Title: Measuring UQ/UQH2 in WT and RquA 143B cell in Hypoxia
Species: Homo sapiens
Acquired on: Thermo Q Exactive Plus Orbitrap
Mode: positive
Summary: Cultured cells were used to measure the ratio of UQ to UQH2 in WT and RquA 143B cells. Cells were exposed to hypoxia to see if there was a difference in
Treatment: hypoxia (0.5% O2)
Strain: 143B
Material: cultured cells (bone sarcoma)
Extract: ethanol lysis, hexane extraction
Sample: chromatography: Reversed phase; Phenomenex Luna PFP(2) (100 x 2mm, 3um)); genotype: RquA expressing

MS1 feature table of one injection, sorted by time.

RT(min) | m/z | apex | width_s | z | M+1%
9.68 | 824.645 | 7.2e4 | 7 | - | -
9.68 | 844.663 | 4.2e4 | 4 | - | -
9.68 | 736.555 | 4.1e4 | 22 | - | -
9.68 | 642.659 | 4.1e4 | 2 | - | -
9.70 | 827.560 | 4.8e4 | 3 | - | -
9.70 | 757.556 | 3.6e4 | 57 | - | -
9.70 | 807.572 | 1.1e5 | 2 | - | -
9.70 | 856.579 | 4.9e4 | 2 | 1 | 66
9.71 | 888.668 | 5.9e4 | 1 | - | -
9.71 | 846.648 | 1.7e5 | 1 | - | -
9.71 | 714.512 | 1.3e5 | 2 | - | -
9.71 | 867.669 | 1.2e5 | 3 | - | -
9.71 | 972.743 | 1.2e5 | 2 | 1 | 49
9.71 | 833.584 | 8.9e4 | 1 | - | -
9.71 | 639.572 | 7.0e4 | 3 | - | -
9.71 | 746.301 | 4.7e4 | 1 | - | -
9.71 | 772.002 | 1.6e5 | 1 | - | -
9.71 | 833.591 | 1.5e5 | 1 | - | -
9.71 | 890.690 | 1.5e5 | 1 | 1 | 66
9.71 | 876.692 | 1.2e5 | 1 | - | -
9.71 | 918.701 | 1.1e5 | 2 | 1 | 62
9.71 | 821.059 | 9.9e4 | 1 | - | -
9.71 | 915.544 | 9.8e4 | 1 | - | -
9.71 | 664.491 | 9.6e4 | 1 | - | -
9.71 | 847.635 | 8.8e4 | 1 | - | -
9.71 | 944.714 | 8.7e4 | 1 | - | -
9.71 | 889.677 | 7.6e4 | 1 | - | -
9.71 | 709.546 | 7.4e4 | 2 | - | -
9.72 | 946.723 | 1.5e5 | 2 | 1 | 55
9.72 | 738.517 | 1.5e5 | 3 | - | -
9.72 | 820.051 | 1.1e5 | 1 | - | -
9.72 | 893.690 | 1.1e5 | 2 | - | -
9.72 | 726.541 | 8.6e4 | 2 | - | -
9.72 | 698.511 | 7.0e4 | 4 | - | -
9.72 | 746.875 | 6.3e4 | 2 | - | -
9.72 | 640.567 | 4.3e4 | 1 | - | -
9.72 | 832.588 | 1.6e5 | 1 | - | -
9.72 | 821.451 | 1.5e5 | 1 | - | -
9.72 | 813.051 | 1.4e5 | 2 | - | -
9.72 | 736.564 | 1.7e5 | 5 | - | -
9.72 | 863.662 | 1.6e5 | 5 | - | -
9.72 | 779.023 | 1.4e5 | 1 | - | -
9.72 | 929.553 | 1.3e5 | 2 | - | -
9.72 | 655.566 | 1.2e5 | 3 | 1 | 52
9.72 | 822.078 | 1.2e5 | 1 | - | -
9.72 | 814.030 | 1.1e5 | 1 | - | -
9.72 | 828.068 | 8.3e4 | 1 | - | -
9.72 | 916.559 | 9.9e4 | 1 | - | -
9.72 | 694.564 | 9.6e4 | 1 | - | -
9.72 | 852.006 | 8.0e4 | 1 | - | -
9.72 | 927.524 | 7.8e4 | 2 | - | -
9.72 | 715.517 | 6.5e4 | 2 | - | -
9.72 | 832.603 | 1.5e5 | 2 | 1 | 76
9.72 | 762.038 | 1.5e5 | 3 | - | -
9.72 | 854.503 | 1.4e5 | 2 | - | -
9.72 | 757.573 | 1.1e5 | 3 | - | -
9.72 | 879.536 | 9.9e4 | 1 | - | -
9.72 | 917.546 | 8.8e4 | 2 | - | -
9.72 | 727.564 | 7.5e4 | 2 | - | -
9.72 | 887.508 | 1.7e5 | 2 | - | -
9.72 | 827.678 | 1.6e5 | 2 | - | -
9.72 | 787.032 | 1.4e5 | 2 | - | -
9.72 | 761.037 | 1.3e5 | 2 | - | -
9.72 | 856.500 | 1.0e5 | 3 | 2 | 91
9.72 | 925.514 | 7.4e4 | 1 | - | -
9.73 | 837.500 | 1.7e5 | 2 | 1 | 78
9.73 | 849.007 | 1.0e5 | 2 | 1 | 84
9.73 | 860.483 | 1.0e5 | 1 | - | -
9.73 | 824.079 | 8.9e4 | 1 | - | -
9.73 | 739.519 | 7.7e4 | 2 | - | -
9.73 | 751.014 | 6.2e4 | 2 | - | -
9.73 | 835.471 | 1.7e5 | 1 | - | -
9.73 | 754.037 | 1.5e5 | 2 | - | -
9.73 | 797.444 | 1.5e5 | 2 | - | -
9.73 | 841.471 | 1.3e5 | 2 | - | -
9.73 | 873.504 | 1.3e5 | 2 | - | -
9.73 | 698.406 | 1.1e5 | 1 | 2 | 81
9.73 | 763.020 | 1.1e5 | 2 | - | -
9.73 | 880.514 | 1.1e5 | 1 | - | -
9.73 | 726.533 | 8.6e4 | 2 | - | -
9.73 | 876.675 | 7.5e4 | 4 | 3 | 124
9.73 | 768.039 | 1.7e5 | 2 | - | -
9.73 | 901.519 | 1.4e5 | 3 | 1 | 77
9.73 | 779.036 | 1.2e5 | 1 | - | -
9.73 | 765.024 | 1.1e5 | 3 | - | -
9.73 | 768.031 | 1.7e5 | 3 | - | -
9.73 | 876.530 | 1.7e5 | 2 | - | -
9.73 | 888.510 | 1.6e5 | 1 | - | -
9.73 | 780.045 | 1.6e5 | 2 | - | -
9.73 | 843.470 | 1.4e5 | 2 | - | -
9.73 | 825.476 | 1.3e5 | 2 | - | -
9.73 | 870.509 | 1.3e5 | 3 | - | -
9.73 | 867.523 | 1.0e5 | 1 | - | -
9.73 | 864.012 | 8.6e4 | 1 | - | -
9.73 | 863.013 | 8.5e4 | 1 | - | -
9.73 | 831.575 | 8.4e4 | 1 | - | -
9.73 | 746.303 | 7.7e4 | 1 | - | -
9.73 | 823.091 | 7.6e4 | 2 | - | -
9.73 | 746.047 | 3.7e4 | 1 | - | -
9.73 | 774.042 | 1.7e5 | 1 | - | -
9.73 | 844.491 | 1.2e5 | 1 | 2 | 55
9.73 | 857.485 | 1.2e5 | 1 | - | -
9.73 | 857.002 | 1.1e5 | 1 | - | -
9.73 | 897.513 | 8.1e4 | 1 | - | -
9.73 | 866.020 | 7.3e4 | 1 | - | -
9.74 | 851.508 | 1.7e5 | 2 | - | -
9.74 | 852.507 | 1.6e5 | 2 | - | -
9.74 | 777.510 | 1.5e5 | 1 | - | -
9.74 | 815.063 | 1.3e5 | 1 | - | -
9.74 | 839.670 | 1.2e5 | 1 | - | -
9.74 | 832.468 | 9.8e4 | 2 | - | -
9.74 | 886.487 | 9.5e4 | 1 | - | -
9.74 | 895.524 | 9.4e4 | 1 | - | -
9.74 | 944.488 | 8.5e4 | 1 | - | -
9.74 | 862.000 | 8.2e4 | 1 | - | -
9.74 | 860.013 | 7.3e4 | 1 | - | -
9.74 | 747.021 | 5.2e4 | 1 | - | -
9.74 | 758.048 | 5.0e4 | 1 | - | -
9.74 | 786.014 | 1.7e5 | 1 | - | -
9.74 | 800.068 | 1.5e5 | 1 | - | -
9.74 | 820.083 | 1.4e5 | 2 | - | -
9.74 | 881.502 | 1.4e5 | 3 | 1 | 84
9.74 | 853.493 | 1.4e5 | 2 | - | -
9.74 | 697.900 | 1.3e5 | 1 | 2 | 64
9.74 | 866.520 | 1.3e5 | 1 | - | -
9.74 | 763.033 | 1.2e5 | 1 | - | -
9.74 | 843.711 | 1.2e5 | 3 | - | -
9.74 | 766.037 | 1.1e5 | 1 | - | -
9.74 | 856.008 | 1.1e5 | 1 | - | -
9.74 | 830.099 | 1.1e5 | 1 | - | -
9.74 | 868.501 | 1.0e5 | 1 | - | -
9.74 | 848.987 | 1.0e5 | 1 | - | -
9.74 | 842.977 | 1.0e5 | 1 | - | -
9.74 | 848.012 | 8.7e4 | 1 | - | -
9.74 | 929.536 | 7.9e4 | 1 | - | -
9.74 | 841.996 | 7.7e4 | 1 | - | -
9.74 | 868.013 | 7.3e4 | 1 | - | -
9.74 | 748.016 | 6.6e4 | 1 | - | -
9.74 | 869.497 | 1.4e5 | 3 | - | -
9.74 | 887.520 | 1.3e5 | 2 | - | -
9.74 | 842.552 | 1.1e5 | 1 | - | -
9.74 | 833.464 | 1.1e5 | 1 | - | -
9.74 | 865.655 | 1.0e5 | 2 | - | -
9.74 | 760.034 | 1.0e5 | 2 | - | -
9.74 | 900.512 | 9.4e4 | 1 | - | -
9.74 | 899.512 | 9.2e4 | 1 | - | -
9.74 | 759.040 | 8.8e4 | 2 | - | -
9.74 | 884.482 | 8.8e4 | 1 | - | -
9.74 | 858.006 | 8.7e4 | 2 | 2 | 115
9.74 | 832.078 | 7.3e4 | 1 | - | -
9.74 | 752.024 | 7.2e4 | 3 | - | -
9.74 | 628.537 | 4.8e4 | 2 | - | -
9.74 | 604.544 | 4.1e4 | 1 | - | -
9.74 | 845.486 | 1.1e5 | 2 | - | -
9.74 | 870.011 | 9.4e4 | 2 | - | -
9.74 | 661.380 | 8.7e4 | 2 | - | -
9.74 | 885.493 | 8.3e4 | 1 | - | -
9.74 | 746.039 | 5.9e4 | 1 | - | -
9.74 | 758.036 | 5.6e4 | 2 | - | -
9.74 | 875.515 | 1.4e5 | 2 | - | -
9.74 | 872.519 | 1.0e5 | 2 | - | -
9.74 | 895.497 | 9.8e4 | 1 | - | -
9.75 | 868.517 | 1.1e5 | 2 | - | -
9.75 | 860.488 | 1.1e5 | 1 | - | -
9.75 | 896.510 | 1.0e5 | 2 | - | -
9.75 | 791.036 | 9.3e4 | 2 | - | -
9.75 | 859.000 | 7.7e4 | 2 | - | -
9.75 | 945.485 | 7.6e4 | 1 | - | -
9.75 | 865.011 | 6.7e4 | 1 | - | -
9.75 | 866.504 | 1.1e5 | 1 | - | -
9.75 | 942.473 | 9.9e4 | 2 | 1 | 91
9.75 | 753.045 | 7.0e4 | 3 | - | -
9.75 | 839.483 | 6.0e4 | 1 | - | -
9.75 | 659.874 | 5.5e4 | 2 | - | -
9.75 | 605.329 | 4.4e4 | 1 | - | -
9.75 | 839.657 | 1.7e5 | 3 | - | -
9.75 | 729.574 | 1.2e5 | 2 | - | -
9.75 | 843.737 | 1.2e5 | 6 | - | -
9.75 | 660.881 | 1.1e5 | 1 | 1 | 56
9.75 | 892.517 | 9.8e4 | 1 | - | -
9.75 | 632.637 | 8.2e4 | 4 | - | -
9.75 | 818.063 | 7.7e4 | 2 | - | -
9.75 | 605.822 | 7.4e4 | 2 | 2 | 75
9.75 | 844.480 | 6.5e4 | 1 | - | -
9.75 | 877.527 | 9.9e4 | 2 | - | -
9.75 | 628.629 | 3.9e4 | 3 | - | -
9.75 | 605.643 | 3.7e4 | 2 | - | -
9.75 | 849.663 | 1.3e5 | 1 | - | -
9.75 | 854.709 | 1.1e5 | 1 | - | -
9.75 | 779.045 | 7.5e4 | 1 | - | -
9.75 | 918.696 | 6.4e4 | 4 | - | -
9.75 | 861.630 | 1.2e5 | 1 | - | -
9.75 | 790.046 | 1.0e5 | 1 | - | -
9.75 | 892.685 | 9.1e4 | 5 | - | -
9.75 | 816.057 | 8.9e4 | 0 | - | -
9.75 | 885.523 | 7.0e4 | 1 | - | -
9.75 | 767.040 | 6.9e4 | 1 | - | -
9.75 | 753.038 | 5.3e4 | 1 | - | -
9.75 | 605.336 | 3.8e4 | 1 | - | -
9.76 | 829.708 | 1.4e5 | 1 | - | -
